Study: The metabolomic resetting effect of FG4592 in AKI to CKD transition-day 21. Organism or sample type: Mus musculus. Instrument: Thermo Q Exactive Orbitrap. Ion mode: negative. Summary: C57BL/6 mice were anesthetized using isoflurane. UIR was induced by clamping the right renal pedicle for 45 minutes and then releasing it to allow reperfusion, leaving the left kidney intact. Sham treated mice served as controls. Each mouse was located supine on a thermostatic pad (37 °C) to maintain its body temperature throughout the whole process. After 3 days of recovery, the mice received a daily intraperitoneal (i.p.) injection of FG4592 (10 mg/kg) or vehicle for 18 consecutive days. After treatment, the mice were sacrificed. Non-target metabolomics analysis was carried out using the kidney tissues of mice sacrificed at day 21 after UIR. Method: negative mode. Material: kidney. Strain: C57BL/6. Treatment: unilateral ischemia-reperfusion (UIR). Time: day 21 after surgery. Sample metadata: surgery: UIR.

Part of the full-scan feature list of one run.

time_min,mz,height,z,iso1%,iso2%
8.55,487.307,7.0e4,1,32,48
8.55,514.326,1.2e5,1,27,-
8.55,212.129,3.0e4,-,-,-
8.58,109.003,5.3e5,-,-,-
8.59,387.240,5.1e4,-,-,-
8.60,187.087,2.2e5,1,10,-
8.60,198.980,3.9e4,-,-,-
8.60,173.117,1.1e5,-,-,-
8.60,401.219,8.7e4,1,23,-
8.60,363.019,5.4e4,-,-,-
8.61,124.039,3.3e5,-,-,-
8.61,228.160,6.3e4,-,-,-
8.61,198.113,3.8e4,-,-,-
8.61,254.140,3.3e4,-,-,-
8.63,355.141,3.3e5,1,18,-
8.64,150.000,2.7e4,-,-,-
8.65,131.034,2.4e5,-,-,-
8.65,273.171,7.4e4,-,-,-
8.65,415.198,5.9e4,-,-,-
8.65,627.410,2.6e4,-,-,-
8.66,122.023,4.6e5,-,-,-
8.67,309.102,3.7e4,-,-,-
8.68,134.895,4.8e4,-,-,-
8.69,124.039,3.4e5,-,-,-
8.69,196.910,2.9e4,-,-,-
8.69,197.020,2.7e4,-,-,-
8.70,381.102,5.2e4,-,-,-
8.70,152.045,3.3e4,-,-,-
8.71,109.003,5.3e5,-,-,-
8.71,373.151,3.3e4,-,-,-
8.72,124.039,3.4e5,-,-,-
8.72,348.149,6.6e4,-,-,-
8.72,248.129,3.1e4,-,-,-
8.73,161.044,5.6e5,-,-,-
8.73,183.102,3.7e4,-,-,-
8.73,470.157,3.6e4,-,-,-
8.73,224.056,2.8e4,-,-,-
8.74,143.914,2.3e5,-,-,-
8.75,432.225,5.8e5,1,22,-
8.75,122.023,5.0e5,-,-,-
8.75,353.155,7.0e4,-,-,-
8.75,269.140,4.1e4,-,-,-
8.76,109.003,5.7e5,-,-,-
8.76,188.035,2.6e4,-,-,-
8.77,287.024,4.8e4,-,-,-
8.78,469.155,1.1e5,-,-,-
8.80,323.126,2.9e4,-,-,-
8.81,122.023,4.8e5,-,-,-
8.81,158.081,4.6e5,-,-,-
8.81,132.011,3.9e4,-,-,-
8.81,427.188,3.5e4,-,-,-
8.82,437.217,7.2e4,1,36,-
8.82,224.129,3.0e4,-,-,-
8.82,176.011,2.7e4,-,-,-
8.83,109.003,5.6e5,-,-,-
8.83,389.059,2.6e4,-,-,-
8.83,423.034,2.6e4,-,-,-
8.84,191.068,5.3e5,1,8,-
8.84,151.039,2.0e5,1,9,-
8.85,124.039,3.2e5,-,-,-
8.85,136.016,3.8e4,-,-,-
8.86,180.029,3.2e4,-,-,-
8.87,286.167,7.5e4,-,-,-
8.87,251.104,3.3e4,-,-,-
8.88,260.097,1.4e5,1,19,-
8.88,386.971,2.9e4,-,-,-
8.89,262.112,1.0e5,-,-,-
8.89,141.923,6.9e4,-,-,-
8.90,124.039,3.5e5,-,-,-
8.90,116.034,2.6e5,-,-,-
8.91,405.206,3.2e5,1,24,28
8.91,414.214,9.7e4,1,24,-
8.91,309.172,8.8e4,-,-,-
8.91,343.224,4.8e4,-,-,-
8.91,472.239,2.8e4,-,-,-
8.92,227.129,1.5e5,1,13,-
8.92,141.922,8.9e4,-,-,-
8.92,202.090,5.9e4,-,-,-
8.92,986.515,4.1e4,-,-,-
8.93,253.145,5.6e4,-,-,-
8.93,361.203,4.3e4,-,-,-
8.94,222.113,1.1e5,-,-,-
8.94,200.129,9.7e4,-,-,-
8.94,229.144,6.1e4,-,-,-
8.94,387.240,4.4e4,-,-,-
8.94,931.709,4.3e4,-,-,-
8.94,285.089,3.4e4,-,-,-
8.94,122.023,4.8e5,-,-,-
8.94,300.182,1.2e5,1,23,-
8.94,305.161,5.1e4,-,-,-
8.94,242.944,4.3e4,-,-,-
8.95,337.040,1.0e5,-,-,-
8.95,431.229,5.3e4,-,-,-
8.95,277.147,4.3e4,-,-,-
8.95,273.135,3.0e4,-,-,-
8.95,207.069,2.8e4,-,-,-
8.95,113.988,2.8e4,-,-,-
8.95,213.088,2.6e4,-,-,-
8.96,131.034,2.5e5,1,7,-
8.96,273.171,4.2e4,-,-,-
8.96,164.926,3.7e4,-,-,-
8.96,242.078,2.7e4,-,-,-
8.96,275.097,2.6e4,-,-,-
8.96,87.007,4.5e5,1,5,-
8.96,121.028,3.4e5,-,-,-
8.96,137.023,3.1e5,-,-,-
8.96,118.050,2.7e5,-,-,-
8.96,986.752,6.1e4,-,-,-
8.96,931.653,3.7e4,-,-,-
8.96,275.187,3.1e4,-,-,-
8.97,986.576,6.1e4,-,-,-
8.97,315.182,4.8e4,-,-,-
8.97,175.959,2.7e4,-,-,-
8.98,146.960,1.0e5,-,-,-
8.98,401.219,5.9e4,-,-,-
8.98,243.160,5.7e4,-,-,-
8.98,241.145,4.2e4,-,-,-
8.98,343.213,2.6e4,-,-,-
8.98,243.124,7.9e4,-,-,-
8.98,464.184,3.8e4,-,-,-
8.98,327.016,2.9e4,-,-,-
8.98,931.878,2.7e4,-,-,-
8.99,158.081,4.4e5,-,-,-
8.99,181.086,4.4e4,-,-,-
8.99,986.811,4.0e4,-,-,-
9.00,357.240,5.2e5,1,21,-
9.00,130.050,3.0e5,-,-,-
9.00,931.764,5.3e4,-,-,-
9.00,298.167,4.4e4,-,-,-
9.00,212.129,2.9e4,-,-,-
9.00,181.061,2.8e4,-,-,-
9.01,420.236,2.7e5,1,20,-
9.01,986.398,6.5e4,-,-,-
9.01,393.217,5.8e4,-,-,-
9.01,986.514,3.8e4,-,-,-
9.01,986.870,3.0e4,-,-,-
9.01,271.110,2.8e4,-,-,-
9.01,457.166,2.6e4,-,-,-
9.01,267.107,2.6e4,-,-,-
9.02,382.134,5.5e4,-,-,-
9.02,409.224,5.1e4,-,-,-
9.02,421.138,2.8e4,-,-,-
9.02,204.066,2.8e4,-,-,-
9.03,174.022,3.3e4,-,-,-
9.03,375.132,4.1e4,-,-,-
9.04,255.160,4.3e4,-,-,-
9.04,195.066,2.8e4,-,-,-
9.05,224.129,2.2e5,1,14,-
9.05,986.634,7.8e4,-,-,-
9.05,402.996,2.6e4,-,-,-
9.06,931.708,3.4e4,-,-,-
9.06,986.694,5.8e4,-,-,-
9.07,174.055,6.1e4,-,-,-
9.07,337.040,2.8e4,-,-,-
9.07,347.012,2.7e4,-,-,-
9.08,401.089,5.3e4,-,-,-
9.08,241.054,3.9e4,-,-,-
9.08,931.765,2.9e4,-,-,-
9.09,141.923,3.3e5,-,-,-
9.09,986.455,6.3e4,-,-,-
9.09,125.899,2.8e4,-,-,-
9.10,244.986,1.2e5,-,-,-
9.10,414.214,6.4e4,-,-,-
9.10,310.932,2.6e4,-,-,-
9.11,240.994,1.0e5,-,-,-
9.11,349.003,9.0e4,-,-,-
9.13,180.989,6.3e4,-,-,-
9.13,162.981,3.2e4,-,-,-
9.13,141.923,4.2e5,-,-,-
9.13,447.188,5.8e4,-,-,-
9.13,316.213,4.3e4,-,-,-
9.13,245.049,3.8e4,-,-,-
9.13,206.943,3.1e4,-,-,-
9.13,295.104,2.7e4,-,-,-
9.14,204.946,4.7e4,-,-,-
9.14,430.209,2.6e4,-,-,-
9.15,986.635,5.2e4,-,-,-
9.15,341.115,4.3e4,-,-,-
9.15,387.240,3.3e4,-,-,-
9.16,465.146,1.7e5,1,19,-
9.16,367.213,6.0e4,-,-,-
9.16,152.045,2.8e4,-,-,-
9.17,122.023,4.6e5,-,-,-
9.18,347.244,3.3e4,-,-,-
9.18,415.235,3.1e4,-,-,-
9.19,294.139,4.6e4,-,-,-
9.19,355.140,2.9e4,-,-,-
9.19,174.055,7.7e4,-,-,-
9.19,931.710,3.3e4,-,-,-
9.20,201.149,3.4e4,-,-,-
9.20,125.899,2.8e4,-,-,-
9.20,195.077,2.7e4,-,-,-
9.21,315.175,1.6e5,1,19,-
9.21,269.140,4.6e4,-,-,-
9.23,337.039,4.1e4,-,-,-
9.24,122.023,4.5e5,-,-,-
9.24,137.023,3.1e5,-,-,-
9.24,222.113,2.3e5,1,13,-
9.24,349.003,8.5e4,-,-,-
9.24,125.899,3.2e4,-,-,-
9.24,157.013,2.8e4,-,-,-
9.26,371.135,6.5e4,-,-,-
9.26,387.203,1.1e5,1,26,-
9.26,185.118,5.3e4,-,-,-
9.28,136.998,2.4e5,-,-,-
9.29,272.898,3.7e4,-,-,-
9.29,270.901,3.0e4,-,-,-
9.29,301.203,2.6e4,-,-,-
9.31,343.140,8.0e4,-,-,-
9.31,116.034,2.4e5,-,-,-
9.31,125.899,4.0e4,-,-,-
9.32,151.025,3.3e5,-,-,-
9.32,321.044,4.6e4,-,-,-
9.32,248.129,2.9e4,-,-,-
9.32,134.895,4.7e4,-,-,-
9.32,377.086,2.8e4,-,-,-
9.32,208.097,2.8e4,-,-,-
9.32,150.041,2.7e4,-,-,-
9.34,235.954,6.6e4,-,-,-
9.34,124.039,3.4e5,-,-,-
9.34,364.998,3.5e4,-,-,-
9.35,152.045,2.9e4,-,-,-
9.37,122.023,4.7e5,-,-,-
9.37,131.034,2.5e5,-,-,-
9.37,408.167,8.4e4,1,21,-
9.37,246.117,2.9e4,-,-,-
9.38,114.055,2.0e5,-,-,-
9.38,198.113,2.8e4,-,-,-
9.38,197.118,2.7e4,-,-,-
9.39,315.040,3.5e4,-,-,-
9.39,134.024,3.3e4,-,-,-
9.40,115.919,2.1e5,-,-,-
9.40,125.899,3.6e4,-,-,-
9.40,218.986,3.2e4,-,-,-
9.41,195.138,3.0e4,-,-,-
9.42,226.145,1.0e5,-,-,-
9.42,314.124,9.6e4,-,-,-
9.42,239.129,6.6e4,-,-,-
9.42,252.034,5.2e4,-,-,-
9.42,202.965,2.8e4,-,-,-
9.42,193.061,2.6e4,-,-,-
9.42,213.879,2.9e4,-,-,-
9.43,268.065,2.1e5,1,15,-
9.44,382.134,2.7e4,-,-,-
9.45,242.176,4.7e5,1,15,-
9.46,131.034,2.4e5,-,-,-
9.46,297.135,2.7e4,-,-,-
9.46,264.093,2.7e4,-,-,-
9.47,244.155,3.9e4,-,-,-
9.47,385.272,3.1e4,-,-,-
9.47,118.028,2.9e4,-,-,-
9.48,237.113,1.2e5,1,16,-
9.48,137.891,9.0e4,-,-,-
9.48,470.857,4.7e4,-,-,-
9.49,122.023,4.6e5,-,-,-
9.49,124.039,3.4e5,-,-,-
9.49,135.970,2.7e5,-,-,-
9.49,207.139,4.6e4,-,-,-
9.49,472.854,3.8e4,-,-,-
9.49,134.864,3.6e4,-,-,-
9.49,125.899,3.2e4,-,-,-
9.49,163.014,2.9e4,-,-,-
9.49,167.836,2.8e4,-,-,-
9.49,297.244,2.6e4,-,-,-
9.50,415.271,3.9e4,-,-,-
9.50,583.361,3.4e4,-,-,-
9.50,223.134,3.1e4,-,-,-
9.50,161.913,2.9e4,-,-,-
9.52,157.050,4.7e4,-,-,-
9.52,227.992,2.7e4,-,-,-
9.53,177.018,3.5e5,1,12,-
9.53,183.004,1.5e5,-,-,-
9.53,306.172,2.8e4,-,-,-
9.54,125.899,2.8e4,-,-,-
9.55,136.998,2.7e5,-,-,-
9.55,177.902,9.9e4,-,-,-
9.55,269.140,3.3e4,-,-,-
9.56,137.023,3.0e5,-,-,-
9.56,514.285,1.3e5,1,26,-
9.56,153.867,3.7e4,-,-,-
9.56,370.129,2.8e4,-,-,-
9.57,122.023,4.8e5,-,-,-
9.57,124.039,3.6e5,-,-,-
9.57,135.894,2.6e5,-,-,-
9.57,380.158,1.2e5,-,-,-
9.57,187.133,9.1e4,-,-,-
9.57,353.234,6.5e4,-,-,-
9.57,250.018,3.2e4,-,-,-
9.57,353.034,3.8e5,1,16,-
9.57,241.073,3.5e5,1,14,-
9.57,116.034,2.6e5,-,-,-
9.57,370.232,1.2e5,-,-,-
9.57,169.833,2.8e4,-,-,-
9.57,211.046,2.8e4,-,-,-
9.57,166.993,2.7e4,-,-,-
9.58,236.096,3.0e5,1,11,-
9.58,126.904,1.5e5,-,-,-
9.59,221.082,2.2e5,1,11,-
9.59,230.986,8.8e4,-,-,-
9.59,125.899,3.5e4,-,-,-
9.60,369.229,4.9e5,-,-,-
9.60,405.206,5.0e4,-,-,-
9.61,118.050,2.8e5,-,-,-
9.61,294.983,4.5e4,-,-,-
9.61,273.884,4.4e4,-,-,-
9.61,469.154,2.9e4,-,-,-
9.62,146.965,2.3e5,-,-,-
9.62,291.164,2.7e4,-,-,-
9.63,209.154,1.2e5,1,21,-
9.63,308.993,1.1e5,-,-,-
9.63,146.907,3.6e4,-,-,-
9.65,151.025,3.3e5,-,-,-
9.65,136.998,2.4e5,-,-,-
9.67,137.023,2.9e5,-,-,-
9.67,287.057,1.8e5,1,16,-
9.68,122.023,4.5e5,-,-,-
9.68,204.946,5.4e4,-,-,-
9.68,206.943,3.2e4,-,-,-
9.68,217.030,2.8e4,-,-,-
9.69,275.097,3.8e5,1,16,6
9.70,253.145,3.0e5,1,17,-
9.70,460.256,2.8e4,-,-,-
9.71,397.260,7.9e4,1,27,-
9.72,583.362,6.2e4,-,-,-
9.72,125.899,3.3e4,-,-,-
9.73,319.177,7.2e4,-,-,-
9.73,134.895,5.6e4,-,-,-
9.73,118.050,2.7e5,-,-,-
9.73,238.145,1.3e5,-,-,-
9.73,129.975,6.2e4,-,-,-
9.73,118.898,5.6e4,-,-,-
9.73,125.042,3.2e4,-,-,-
9.74,122.023,4.7e5,-,-,-
9.74,512.270,3.9e4,-,-,-
9.75,386.971,5.5e4,-,-,-
9.75,383.245,5.1e4,-,-,-
9.75,314.198,4.2e4,-,-,-
9.75,132.899,1.2e5,-,-,-
9.75,238.913,3.1e4,-,-,-
9.75,176.011,2.9e4,-,-,-
9.76,226.145,8.7e4,-,-,-
9.76,125.898,3.2e4,-,-,-
9.76,153.066,2.9e4,-,-,-
9.76,275.187,2.9e4,-,-,-
9.76,163.003,2.6e4,-,-,-
9.77,124.039,3.2e5,-,-,-
9.79,146.081,2.7e4,-,-,-
9.79,122.023,4.3e5,-,-,-
9.79,267.161,4.2e4,-,-,-
9.79,96.959,2.6e4,-,-,-
9.80,150.888,8.5e4,-,-,-
9.81,329.191,5.5e5,1,16,5
9.81,149.035,1.3e5,-,-,-
9.81,241.145,4.9e4,-,-,-
9.81,268.948,4.2e4,-,-,-
9.81,266.951,3.4e4,-,-,-
9.82,124.039,3.4e5,-,-,-
9.82,145.998,3.5e4,-,-,-
9.82,152.045,3.4e4,-,-,-
9.83,135.970,2.8e5,-,-,-
9.83,428.018,6.6e4,-,-,-
9.83,392.187,5.8e4,-,-,-
9.84,118.050,2.8e5,-,-,-
9.84,115.919,2.4e5,-,-,-
9.84,402.996,4.4e4,-,-,-
9.84,125.899,3.1e4,-,-,-
9.84,149.987,2.6e4,-,-,-
9.85,134.046,5.4e5,-,-,-
9.85,182.988,3.1e4,-,-,-
9.85,152.885,2.6e4,-,-,-
9.86,201.906,3.4e4,-,-,-
9.88,131.034,2.5e5,1,10,-
9.88,202.072,2.7e4,-,-,-
9.88,383.211,2.7e4,-,-,-
9.89,87.007,4.2e5,-,-,-
9.89,151.025,3.3e5,1,9,-
9.89,223.028,1.1e5,-,-,-
9.89,400.999,7.3e4,-,-,-
9.89,241.039,5.9e4,-,-,-
9.89,529.339,3.0e4,-,-,-
9.90,232.924,4.2e4,-,-,-
9.90,325.203,3.3e4,-,-,-
9.90,404.105,3.3e4,-,-,-
9.91,392.230,3.9e4,-,-,-
9.91,327.182,3.1e4,-,-,-
9.92,134.046,5.7e5,-,-,-
9.92,512.270,5.9e4,-,-,-
9.93,153.066,2.7e4,-,-,-
9.94,249.023,4.3e4,-,-,-
9.94,349.205,3.5e4,-,-,-
9.95,345.229,3.8e4,-,-,-
9.95,301.203,2.9e4,-,-,-
9.95,294.983,2.9e4,-,-,-
9.96,365.210,3.2e4,-,-,-
9.96,393.018,2.6e4,-,-,-
9.96,265.145,3.2e4,-,-,-
9.96,195.102,2.8e4,-,-,-
9.97,329.234,3.9e5,1,20,-
9.97,559.207,3.8e4,-,-,-
9.97,273.078,3.2e4,-,-,-
